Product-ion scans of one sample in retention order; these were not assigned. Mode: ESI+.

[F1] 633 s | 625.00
m/e | Rel. Int.
429.319 | 999
473.343 | 327
430.322 | 216
531.258 | 206
279.094 | 161
385.292 | 155
201.047 | 150
355.282 | 125
98.962 | 106
297.240 | 94
474.347 | 81
517.370 | 78
248.143 | 69
100.076 | 59
301.076 | 59
399.309 | 58
563.504 | 55
473.285 | 49
133.086 | 46
84.960 | 46
100.957 | 43
311.255 | 43

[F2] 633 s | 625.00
m/e | Rel. Int.
429.319 | 999
473.344 | 558
531.258 | 274
430.322 | 223
279.094 | 172
201.047 | 165
517.371 | 152
474.348 | 133
355.282 | 131
98.962 | 107
297.240 | 97
248.145 | 95
385.292 | 94
399.308 | 78
563.503 | 69
532.261 | 65
399.215 | 61
100.076 | 61
561.398 | 58
133.086 | 57
473.287 | 56
301.076 | 55

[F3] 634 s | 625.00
m/e | Rel. Int.
429.319 | 999
473.345 | 954
531.258 | 364
517.370 | 310
474.349 | 256
430.322 | 227
279.094 | 214
201.047 | 206
355.282 | 159
98.962 | 157
248.144 | 123
399.214 | 114
399.309 | 111
561.397 | 109
297.241 | 101
518.375 | 86
532.262 | 85
563.505 | 84
133.086 | 73
385.293 | 72
301.076 | 71
100.076 | 70

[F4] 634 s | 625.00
m/e | Rel. Int.
473.345 | 999
429.319 | 615
517.372 | 471
531.258 | 325
474.348 | 229
279.094 | 181
561.398 | 166
201.046 | 162
355.282 | 140
430.322 | 131
98.962 | 124
518.375 | 123
399.215 | 113
248.144 | 112
399.309 | 93
133.086 | 78
563.504 | 76
605.424 | 73
297.241 | 68
532.262 | 68
100.076 | 64
301.077 | 59

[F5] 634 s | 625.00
m/e | Rel. Int.
473.345 | 999
517.371 | 731
429.319 | 470
531.258 | 370
561.397 | 355
474.349 | 243
201.047 | 217
279.094 | 213
518.375 | 193
355.283 | 154
605.424 | 142
399.214 | 133
98.962 | 132
248.144 | 110
133.087 | 104
399.308 | 102
430.322 | 101
562.400 | 96
563.503 | 89
532.263 | 83
301.076 | 73
315.157 | 71

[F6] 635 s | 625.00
m/e | Rel. Int.
517.372 | 999
473.345 | 877
561.398 | 626
531.258 | 372
429.318 | 362
605.424 | 335
518.376 | 275
201.047 | 218
474.350 | 217
279.094 | 212
562.400 | 172
355.283 | 166
98.962 | 145
399.215 | 136
133.087 | 127
606.427 | 106
399.309 | 97
248.144 | 91
430.323 | 85
532.261 | 80
563.502 | 80
533.346 | 79

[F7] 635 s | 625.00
m/e | Rel. Int.
517.371 | 999
561.397 | 863
473.345 | 552
605.423 | 543
531.258 | 363
429.319 | 292
518.375 | 258
562.399 | 237
201.047 | 225
279.094 | 220
355.282 | 175
606.427 | 164
98.962 | 139
133.086 | 135
474.349 | 134
399.215 | 125
399.308 | 120
443.334 | 91
563.502 | 83
532.261 | 79
533.346 | 78
282.222 | 75

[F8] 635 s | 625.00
m/e | Rel. Int.
561.397 | 999
517.371 | 879
605.423 | 809
473.344 | 347
531.258 | 345
562.400 | 293
606.426 | 267
279.094 | 251
201.047 | 242
429.319 | 240
518.376 | 223
355.282 | 183
133.087 | 176
98.962 | 145
399.308 | 96
563.504 | 89
301.076 | 88
399.215 | 88
89.060 | 88
282.222 | 83
443.332 | 81
177.112 | 80

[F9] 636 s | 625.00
m/e | Rel. Int.
561.397 | 999
605.423 | 996
517.371 | 571
606.426 | 315
531.258 | 289
562.399 | 278
201.047 | 237
279.094 | 223
429.318 | 194
133.086 | 192
473.343 | 182
355.282 | 163
518.375 | 147
98.961 | 140
89.060 | 105
563.505 | 93
399.308 | 90
443.333 | 86
621.397 | 86
177.113 | 85
100.076 | 83
282.223 | 81

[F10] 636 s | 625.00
m/e | Rel. Int.
605.423 | 999
561.397 | 776
517.371 | 356
606.426 | 325
279.094 | 235
531.258 | 234
201.047 | 216
562.400 | 215
133.087 | 194
429.318 | 183
98.962 | 166
355.282 | 146
473.344 | 130
399.307 | 95
177.112 | 93
89.060 | 93
100.077 | 93
621.401 | 93
518.375 | 91
563.504 | 89
443.332 | 87
301.076 | 87

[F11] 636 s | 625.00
m/e | Rel. Int.
605.425 | 999
561.398 | 625
606.427 | 315
279.094 | 303
201.047 | 288
517.371 | 235
531.259 | 226
133.086 | 220
429.318 | 208
98.962 | 200
562.400 | 179
355.282 | 176
399.308 | 128
443.332 | 117
563.503 | 113
177.112 | 112
473.344 | 110
89.060 | 110
301.075 | 109
100.076 | 103
487.361 | 95
621.398 | 95

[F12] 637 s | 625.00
m/e | Rel. Int.
605.424 | 999
201.047 | 550
279.094 | 541
561.397 | 534
606.427 | 334
98.962 | 317
133.086 | 292
355.282 | 279
429.319 | 257
531.258 | 253
443.333 | 211
517.371 | 211
399.308 | 203
563.503 | 196
301.076 | 178
100.076 | 172
282.222 | 157
562.401 | 152
473.343 | 152
89.060 | 146
177.112 | 141
446.285 | 140

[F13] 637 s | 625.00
m/e | Rel. Int.
605.424 | 999
279.094 | 843
201.047 | 827
98.962 | 516
355.282 | 504
561.397 | 487
133.086 | 400
429.318 | 366
606.427 | 334
563.504 | 323
301.076 | 313
399.307 | 313
443.333 | 303
100.076 | 278
531.256 | 252
487.361 | 242
531.390 | 240
473.344 | 232
517.370 | 229
100.958 | 223
575.413 | 216
84.960 | 213

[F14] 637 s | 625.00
m/e | Rel. Int.
279.095 | 999
201.047 | 905
98.962 | 611
605.422 | 562
355.282 | 550
399.308 | 399
563.504 | 362
100.076 | 354
133.086 | 344
429.318 | 334
301.075 | 333
443.332 | 326
561.395 | 291
487.362 | 266
473.345 | 246
100.957 | 239
441.282 | 236
531.259 | 235
619.437 | 230
473.288 | 228
531.387 | 220
84.960 | 215

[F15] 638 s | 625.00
m/e | Rel. Int.
279.094 | 999
201.047 | 936
98.962 | 659
355.283 | 560
399.309 | 394
563.503 | 394
429.317 | 353
100.076 | 347
301.076 | 345
441.283 | 323
443.331 | 320
605.424 | 293
487.362 | 289
133.087 | 285
84.960 | 281
100.958 | 268
473.345 | 266
533.345 | 265
561.398 | 243
473.288 | 243
489.317 | 242
575.413 | 240

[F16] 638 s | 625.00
m/e | Rel. Int.
279.094 | 999
201.047 | 995
98.961 | 623
355.282 | 520
441.283 | 419
563.503 | 385
248.144 | 384
399.308 | 371
100.076 | 368
489.320 | 359
429.319 | 331
301.075 | 317
84.960 | 312
533.345 | 302
443.332 | 299
473.289 | 281
473.345 | 281
487.362 | 273
311.296 | 260
621.400 | 255
305.245 | 250
100.958 | 246

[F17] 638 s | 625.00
m/e | Rel. Int.
279.093 | 999
201.047 | 978
98.962 | 693
248.144 | 545
355.281 | 477
441.283 | 393
563.501 | 382
100.076 | 377
489.320 | 368
399.308 | 358
429.320 | 309
301.076 | 307
84.960 | 300
533.345 | 284
473.288 | 280
621.400 | 279
443.334 | 277
577.374 | 260
487.358 | 260
599.385 | 256
473.346 | 256
124.087 | 254

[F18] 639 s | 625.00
m/e | Rel. Int.
279.094 | 999
201.047 | 920
98.962 | 619
248.144 | 573
355.281 | 492
563.503 | 428
301.076 | 369
399.307 | 328
100.076 | 316
489.316 | 299
473.287 | 297
441.282 | 289
429.317 | 286
533.345 | 284
305.247 | 270
443.334 | 270
577.373 | 266
84.960 | 263
311.255 | 253
599.386 | 245
487.359 | 226
511.333 | 226

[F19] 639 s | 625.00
m/e | Rel. Int.
279.094 | 999
201.047 | 910
98.962 | 602
248.145 | 545
355.281 | 406
563.503 | 364
301.076 | 359
100.076 | 309
399.308 | 299
533.346 | 298
305.246 | 295
577.373 | 288
621.401 | 288
311.256 | 285
429.318 | 267
84.960 | 255
599.387 | 242
443.335 | 233
473.344 | 224
413.228 | 219
100.958 | 218
421.302 | 216

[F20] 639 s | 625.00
m/e | Rel. Int.
279.094 | 999
201.047 | 998
98.962 | 627
248.144 | 516
355.283 | 515
563.505 | 426
311.256 | 425
301.076 | 367
100.076 | 347
305.247 | 336
399.307 | 317
473.291 | 312
533.345 | 308
577.372 | 297
421.304 | 296
429.318 | 272
84.960 | 268
621.399 | 257
466.222 | 256
555.359 | 250
473.344 | 245
100.957 | 242

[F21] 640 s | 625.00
m/e | Rel. Int.
201.047 | 999
279.094 | 947
98.962 | 683
355.282 | 510
311.256 | 465
563.503 | 450
301.076 | 412
466.221 | 405
248.145 | 404
305.247 | 382
100.076 | 365
429.318 | 299
421.302 | 296
399.308 | 295
533.347 | 293
577.373 | 291
473.289 | 287
473.345 | 261
555.358 | 255
511.332 | 247
621.400 | 247
84.960 | 241

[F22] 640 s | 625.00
m/e | Rel. Int.
279.094 | 999
201.047 | 883
355.283 | 479
466.222 | 464
98.961 | 457
301.077 | 427
311.256 | 362
563.503 | 360
305.246 | 300
533.348 | 290
100.076 | 284
399.308 | 261
577.373 | 254
473.290 | 249
599.386 | 233
429.317 | 220
84.960 | 219
555.359 | 209
248.144 | 201
511.333 | 200
621.402 | 199
473.345 | 199

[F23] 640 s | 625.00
m/e | Rel. Int.
279.094 | 999
201.047 | 931
466.222 | 714
355.282 | 641
98.962 | 599
301.076 | 428
563.503 | 409
311.256 | 390
100.077 | 360
305.246 | 325
404.247 | 299
533.347 | 299
575.282 | 295
555.361 | 280
473.293 | 268
399.306 | 267
124.088 | 258
473.344 | 255
443.334 | 250
84.960 | 236
429.317 | 235
577.373 | 234

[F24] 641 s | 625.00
m/e | Rel. Int.
201.047 | 999
279.094 | 991
466.221 | 959
355.282 | 937
98.962 | 691
575.284 | 502
563.504 | 456
311.256 | 437
404.246 | 436
100.076 | 391
301.077 | 382
441.264 | 368
305.247 | 350
533.347 | 346
399.308 | 337
577.374 | 331
555.361 | 313
511.331 | 308
473.345 | 287
124.088 | 267
429.318 | 264
621.401 | 263

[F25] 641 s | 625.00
m/e | Rel. Int.
279.094 | 999
355.282 | 984
466.221 | 958
201.047 | 923
441.266 | 649
575.283 | 553
98.962 | 539
404.247 | 398
311.255 | 376
563.502 | 370
100.076 | 346
301.075 | 328
399.308 | 290
555.360 | 275
305.246 | 274
473.347 | 272
511.334 | 248
577.373 | 247
533.345 | 246
100.957 | 243
467.225 | 237
280.098 | 232

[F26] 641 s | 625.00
m/e | Rel. Int.
355.282 | 999
466.220 | 894
279.094 | 835
201.046 | 746
441.265 | 689
575.283 | 639
98.962 | 501
404.246 | 383
563.502 | 320
100.076 | 304
311.256 | 304
473.344 | 272
301.075 | 255
399.309 | 244
488.204 | 241
533.346 | 235
305.246 | 226
511.333 | 221
577.375 | 221
467.304 | 219
273.076 | 203
84.960 | 200

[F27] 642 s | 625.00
m/e | Rel. Int.
355.282 | 999
466.222 | 928
575.284 | 755
279.094 | 667
201.047 | 641
441.265 | 621
98.962 | 424
404.246 | 392
563.505 | 296
399.308 | 272
467.304 | 270
473.345 | 261
311.255 | 257
100.076 | 232
488.203 | 226
273.077 | 216
305.247 | 209
511.335 | 196
301.076 | 195
467.225 | 194
460.205 | 192
356.286 | 188

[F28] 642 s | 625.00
m/e | Rel. Int.
355.282 | 999
466.221 | 895
575.283 | 844
201.047 | 693
279.094 | 674
441.265 | 580
98.962 | 454
404.246 | 396
473.345 | 315
467.303 | 315
563.504 | 307
399.309 | 293
311.256 | 270
488.203 | 236
301.075 | 223
576.288 | 220
356.284 | 209
100.076 | 207
460.204 | 199
562.368 | 191
282.223 | 181
100.957 | 176

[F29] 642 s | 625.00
m/e | Rel. Int.
575.284 | 999
355.283 | 905
466.221 | 795
279.094 | 610
201.047 | 550
98.962 | 402
404.246 | 337
441.265 | 300
467.304 | 297
473.345 | 291
563.503 | 271
399.308 | 270
576.288 | 252
100.076 | 206
488.203 | 196
356.287 | 178
311.255 | 173
460.205 | 164
301.075 | 163
467.225 | 162
562.366 | 158
374.304 | 155

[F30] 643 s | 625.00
m/e | Rel. Int.
575.284 | 999
355.283 | 762
466.221 | 662
201.047 | 529
279.094 | 521
98.962 | 322
399.308 | 321
404.246 | 293
473.345 | 287
576.287 | 261
467.305 | 253
563.504 | 234
504.366 | 209
374.303 | 208
100.076 | 195
488.202 | 168
441.264 | 167
581.331 | 163
301.076 | 162
562.369 | 156
467.225 | 156
356.285 | 153

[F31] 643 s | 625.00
m/e | Rel. Int.
575.283 | 999
355.282 | 600
466.221 | 559
279.094 | 485
201.047 | 441
399.308 | 329
576.289 | 282
473.344 | 282
98.962 | 273
374.303 | 254
404.247 | 236
504.366 | 228
467.307 | 225
563.502 | 194
301.076 | 167
581.329 | 166
459.310 | 164
100.076 | 162
489.323 | 134
282.222 | 127
562.366 | 125
488.204 | 125

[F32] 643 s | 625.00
m/e | Rel. Int.
575.283 | 999
355.282 | 578
466.221 | 447
279.093 | 417
201.047 | 386
399.308 | 342
98.962 | 270
473.345 | 261
576.288 | 260
374.304 | 250
467.306 | 232
504.365 | 200
459.308 | 196
404.246 | 192
563.502 | 175
562.370 | 149
100.076 | 147
301.076 | 140
489.321 | 138
581.330 | 138
282.223 | 128
488.204 | 125

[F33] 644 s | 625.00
m/e | Rel. Int.
575.284 | 999
355.282 | 484
279.094 | 389
201.047 | 382
399.308 | 350
466.220 | 349
576.287 | 242
98.962 | 232
473.344 | 227
467.307 | 219
374.303 | 209
459.309 | 196
563.503 | 195
404.246 | 141
282.222 | 134
562.367 | 132
301.076 | 127
504.366 | 127
443.333 | 124
100.076 | 122
489.321 | 121
591.257 | 113

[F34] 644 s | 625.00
m/e | Rel. Int.
575.284 | 999
355.281 | 488
279.094 | 392
201.047 | 380
399.308 | 349
466.221 | 298
576.287 | 254
467.307 | 248
473.344 | 234
98.962 | 220
374.303 | 204
563.504 | 172
429.261 | 171
459.308 | 152
443.333 | 152
489.320 | 150
282.221 | 143
100.076 | 142
562.367 | 141
506.346 | 129
301.076 | 127
404.246 | 118

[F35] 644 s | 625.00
m/e | Rel. Int.
575.283 | 999
355.282 | 505
279.094 | 437
201.047 | 389
429.262 | 375
399.308 | 368
467.307 | 303
576.287 | 264
473.343 | 251
374.303 | 240
466.221 | 239
98.962 | 229
563.504 | 174
443.334 | 168
282.221 | 158
100.076 | 157
506.345 | 144
489.319 | 137
562.368 | 134
301.075 | 133
467.809 | 127
459.310 | 115

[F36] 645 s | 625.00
m/e | Rel. Int.
575.283 | 999
429.262 | 558
279.094 | 393
355.282 | 387
201.046 | 360
374.303 | 348
399.308 | 342
467.307 | 332
473.345 | 242
576.287 | 237
98.962 | 233
443.333 | 193
563.503 | 177
489.319 | 175
466.222 | 161
467.809 | 150
282.222 | 149
430.265 | 146
562.368 | 139
506.346 | 134
100.076 | 130
301.076 | 115

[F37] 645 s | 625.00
m/e | Rel. Int.
575.284 | 999
429.261 | 760
374.303 | 538
279.094 | 401
201.047 | 399
467.308 | 388
355.282 | 319
399.307 | 318
576.287 | 254
98.962 | 240
473.343 | 235
443.334 | 215
489.320 | 211
430.265 | 203
467.809 | 174
563.503 | 166
301.076 | 154
562.366 | 142
282.223 | 127
466.220 | 118
375.304 | 114
591.259 | 111

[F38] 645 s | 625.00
m/e | Rel. Int.
575.284 | 999
429.261 | 911
374.303 | 711
279.093 | 490
201.047 | 483
467.307 | 458
399.309 | 387
473.344 | 285
355.282 | 275
576.287 | 266
489.321 | 237
98.961 | 235
430.265 | 235
467.810 | 227
443.335 | 204
563.503 | 188
562.365 | 168
301.076 | 164
375.306 | 164
100.076 | 140
282.222 | 125
487.362 | 119

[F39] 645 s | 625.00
m/e | Rel. Int.
575.283 | 999
429.261 | 918
374.303 | 894
467.307 | 572
279.094 | 486
201.047 | 452
399.307 | 429
98.962 | 300
473.343 | 289
467.809 | 270
355.282 | 261
576.286 | 236
489.320 | 226
563.503 | 218
430.263 | 218
443.333 | 211
375.306 | 209
562.367 | 184
487.360 | 171
100.076 | 157
301.076 | 151
282.222 | 135

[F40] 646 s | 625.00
m/e | Rel. Int.
374.304 | 999
575.286 | 968
429.262 | 855
467.309 | 742
98.962 | 630
279.094 | 562
201.047 | 481
399.308 | 397
69.994 | 380
467.810 | 351
100.076 | 349
84.960 | 335
473.343 | 334
100.957 | 256
124.965 | 249
563.505 | 245
562.368 | 240
489.322 | 238
576.290 | 238
443.334 | 234
355.283 | 230
375.306 | 210

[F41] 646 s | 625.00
m/e | Rel. Int.
374.303 | 999
575.283 | 918
429.262 | 892
467.307 | 746
279.094 | 576
201.046 | 519
467.809 | 355
399.308 | 343
473.339 | 336
98.962 | 335
563.501 | 248
443.333 | 244
375.306 | 232
430.265 | 216
489.319 | 214
562.367 | 209
355.282 | 207
100.076 | 200
576.286 | 192
487.360 | 187
301.075 | 175
473.286 | 152

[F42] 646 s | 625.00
m/e | Rel. Int.
429.261 | 999
374.303 | 682
467.307 | 609
575.283 | 503
279.094 | 440
201.047 | 427
467.810 | 309
473.337 | 277
98.962 | 242
399.307 | 237
430.265 | 235
563.503 | 193
443.333 | 184
562.368 | 158
375.305 | 152
355.282 | 140
301.076 | 136
100.076 | 134
282.221 | 131
489.320 | 126
487.361 | 117
576.287 | 114

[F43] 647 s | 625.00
m/e | Rel. Int.
429.261 | 999
467.306 | 358
374.303 | 310
279.094 | 249
430.264 | 246
575.282 | 221
201.046 | 211
467.808 | 164
98.962 | 130
473.335 | 125
563.502 | 111
399.308 | 102
443.333 | 99
562.368 | 85
282.222 | 82
355.282 | 79
317.136 | 76
301.075 | 76
100.076 | 73
375.304 | 72
487.361 | 67
489.319 | 62

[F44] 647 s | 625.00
m/e | Rel. Int.
429.261 | 999
430.264 | 255
467.307 | 208
201.047 | 128
279.094 | 126
374.302 | 125
473.329 | 109
467.809 | 89
575.283 | 77
98.962 | 74
317.136 | 70
563.503 | 59
301.141 | 55
443.334 | 53
355.283 | 51
399.308 | 49
149.023 | 48
100.076 | 48
431.266 | 44
282.221 | 44
301.076 | 39
562.365 | 37

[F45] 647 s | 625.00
m/e | Rel. Int.
429.261 | 999
430.265 | 252
467.308 | 155
279.094 | 87
201.047 | 82
317.136 | 69
467.809 | 66
473.328 | 66
98.962 | 57
301.142 | 55
374.302 | 55
149.024 | 46
563.505 | 43
431.267 | 41
575.285 | 38
355.282 | 35
282.223 | 35
562.367 | 34
169.119 | 33
443.333 | 32
399.308 | 30
301.076 | 29

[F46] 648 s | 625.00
m/e | Rel. Int.
429.261 | 999
430.264 | 248
467.307 | 121
201.047 | 78
279.094 | 74
317.136 | 69
473.328 | 62
301.141 | 57
467.809 | 52
98.962 | 48
149.024 | 47
431.267 | 40
355.282 | 33
563.503 | 32
169.120 | 32
429.470 | 31
282.222 | 28
562.369 | 25
301.076 | 25
100.076 | 24
374.302 | 22
189.016 | 22

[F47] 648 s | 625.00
m/e | Rel. Int.
429.261 | 999
430.265 | 248
467.307 | 124
201.047 | 76
279.093 | 72
317.136 | 67
467.809 | 58
301.141 | 56
473.327 | 56
98.962 | 49
149.024 | 44
431.268 | 40
563.503 | 36
282.223 | 32
355.282 | 32
169.120 | 31
429.471 | 29
100.076 | 29
562.370 | 28
189.017 | 27
301.075 | 24
256.263 | 24

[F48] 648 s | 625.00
m/e | Rel. Int.
429.261 | 999
430.265 | 242
467.308 | 160
201.047 | 95
279.094 | 95
256.264 | 87
467.810 | 74
317.137 | 65
98.962 | 63
149.024 | 53
301.142 | 52
563.505 | 49
473.330 | 47
355.283 | 45
431.267 | 38
282.222 | 36
562.368 | 35
619.310 | 33
468.311 | 33
100.076 | 33
301.075 | 30
169.120 | 30

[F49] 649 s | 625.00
m/e | Rel. Int.
429.261 | 999
256.264 | 358
467.306 | 262
430.264 | 253
279.094 | 176
201.047 | 156
467.810 | 121
353.173 | 97
98.962 | 91
619.310 | 79
563.503 | 76
149.024 | 69
317.136 | 68
189.016 | 65
355.283 | 62
257.267 | 60
100.076 | 58
301.142 | 57
301.077 | 55
562.369 | 53
330.316 | 53
282.222 | 50

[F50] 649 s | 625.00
m/e | Rel. Int.
256.264 | 999
429.262 | 679
467.307 | 336
353.173 | 272
201.047 | 200
279.094 | 196
368.425 | 194
430.266 | 168
257.267 | 165
467.809 | 159
98.962 | 142
619.310 | 139
271.094 | 116
189.016 | 115
563.503 | 106
149.024 | 88
330.315 | 85
100.076 | 81
355.283 | 78
562.368 | 69
301.076 | 68
282.222 | 66

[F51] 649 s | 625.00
m/e | Rel. Int.
256.264 | 999
368.425 | 415
353.172 | 275
467.307 | 181
257.267 | 171
429.261 | 166
279.094 | 135
201.047 | 134
271.094 | 118
619.310 | 114
369.428 | 108
189.016 | 106
98.962 | 83
467.810 | 80
322.347 | 71
149.023 | 64
563.504 | 61
374.304 | 52
354.176 | 50
100.076 | 49
301.076 | 47
330.316 | 46

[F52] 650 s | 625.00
m/e | Rel. Int.
256.264 | 999
368.425 | 803
353.173 | 272
369.429 | 212
257.268 | 184
467.307 | 134
271.095 | 120
619.311 | 119
279.094 | 107
201.047 | 107
189.016 | 104
322.348 | 75
98.962 | 68
467.811 | 62
374.303 | 62
354.176 | 54
149.024 | 52
563.504 | 44
102.092 | 44
88.076 | 43
429.261 | 42
301.077 | 38

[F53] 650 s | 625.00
m/e | Rel. Int.
368.425 | 999
256.264 | 745
369.428 | 245
353.172 | 198
257.267 | 131
619.310 | 107
271.095 | 88
467.307 | 87
279.094 | 76
201.047 | 74
189.016 | 73
322.347 | 48
374.303 | 47
98.962 | 44
467.809 | 43
354.176 | 42
149.024 | 38
563.502 | 35
102.092 | 33
88.076 | 33
301.076 | 28
370.432 | 28

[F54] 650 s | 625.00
m/e | Rel. Int.
368.425 | 999
256.264 | 466
369.429 | 260
353.173 | 127
619.310 | 100
257.267 | 76
467.308 | 60
279.094 | 57
201.047 | 57
271.094 | 55
189.016 | 45
374.304 | 33
98.962 | 31
467.810 | 30
473.328 | 27
322.347 | 27
370.431 | 27
620.313 | 25
355.282 | 24
149.023 | 24
354.176 | 23
398.399 | 23

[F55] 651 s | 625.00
m/e | Rel. Int.
368.425 | 999
256.264 | 281
369.429 | 262
619.310 | 108
353.173 | 77
467.307 | 51
279.094 | 49
201.047 | 49
257.267 | 48
271.095 | 35
473.326 | 34
355.283 | 33
398.400 | 30
98.962 | 29
370.432 | 28
620.312 | 28
467.810 | 28
189.016 | 26
563.504 | 24
385.179 | 22
311.256 | 21
374.303 | 20

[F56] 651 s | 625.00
m/e | Rel. Int.
368.425 | 999
369.429 | 266
256.264 | 168
619.310 | 138
279.094 | 59
467.308 | 55
201.047 | 52
353.173 | 48
473.325 | 47
355.282 | 47
398.400 | 38
620.312 | 35
370.432 | 31
257.268 | 30
98.962 | 29
385.178 | 28
563.503 | 24
467.809 | 23
301.075 | 21
311.256 | 20
271.094 | 20

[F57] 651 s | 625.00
m/e | Rel. Int.
368.425 | 999
369.429 | 265
619.310 | 175
256.264 | 91
355.282 | 79
467.307 | 59
279.094 | 58
201.047 | 58
473.326 | 54
620.313 | 49
385.179 | 42
398.399 | 40
98.962 | 35
370.432 | 28
467.809 | 26
563.502 | 25
105.070 | 24
353.173 | 24
517.370 | 24
100.076 | 20

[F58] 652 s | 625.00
m/e | Rel. Int.
368.425 | 999
369.428 | 263
619.310 | 235
355.282 | 119
279.094 | 78
201.047 | 74
620.313 | 67
467.307 | 63
385.179 | 59
473.324 | 57
256.263 | 51
98.962 | 42
398.399 | 40
105.070 | 34
563.503 | 33
399.308 | 32
622.335 | 31
517.371 | 30
370.433 | 29
100.076 | 28
467.809 | 26
301.076 | 25

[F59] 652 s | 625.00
m/e | Rel. Int.
368.425 | 999
619.310 | 410
369.429 | 264
355.283 | 207
279.094 | 121
385.179 | 119
201.047 | 115
399.308 | 111
620.313 | 108
467.306 | 86
622.338 | 83
480.456 | 68
105.070 | 63
98.962 | 55
517.370 | 52
600.325 | 49
622.841 | 46
563.503 | 44
600.828 | 41
356.286 | 38
479.264 | 38
621.312 | 37

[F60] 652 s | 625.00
m/e | Rel. Int.
368.425 | 999
619.309 | 538
369.429 | 254
355.282 | 244
399.308 | 227
385.178 | 169
480.456 | 136
620.312 | 134
201.047 | 130
279.093 | 122
622.337 | 101
105.070 | 96
600.327 | 94
467.308 | 91
98.962 | 82
453.262 | 78
517.370 | 70
600.828 | 69
563.503 | 61
622.840 | 60
443.330 | 57
578.311 | 54

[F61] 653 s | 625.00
m/e | Rel. Int.
368.426 | 999
619.310 | 626
399.309 | 409
355.282 | 287
369.429 | 278
385.179 | 238
480.456 | 194
201.047 | 172
279.094 | 171
620.314 | 166
453.262 | 130
105.070 | 128
200.201 | 124
443.332 | 116
622.338 | 109
467.308 | 109
600.326 | 102
98.962 | 94
578.313 | 92
400.312 | 89
517.372 | 85
600.829 | 78

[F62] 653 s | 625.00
m/e | Rel. Int.
368.425 | 999
619.310 | 764
399.308 | 616
200.201 | 393
355.282 | 327
385.179 | 314
443.333 | 257
369.428 | 256
480.456 | 223
620.314 | 208
201.047 | 199
279.093 | 192
282.279 | 187
105.070 | 163
453.260 | 156
600.327 | 133
400.312 | 130
578.312 | 127
467.309 | 121
622.338 | 114
98.961 | 111
517.371 | 98

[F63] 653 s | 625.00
m/e | Rel. Int.
368.425 | 999
200.201 | 944
399.308 | 881
619.310 | 856
443.334 | 498
282.280 | 437
385.179 | 393
355.282 | 342
279.094 | 263
201.047 | 254
369.429 | 252
620.313 | 240
480.456 | 218
400.312 | 202
105.071 | 175
453.262 | 144
578.314 | 141
622.338 | 137
98.962 | 136
262.159 | 132
600.326 | 126
201.204 | 125

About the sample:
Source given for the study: cover crops
This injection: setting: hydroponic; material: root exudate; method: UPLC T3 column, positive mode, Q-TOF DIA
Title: CoverCrop RootExudates LCMS/MS DIA
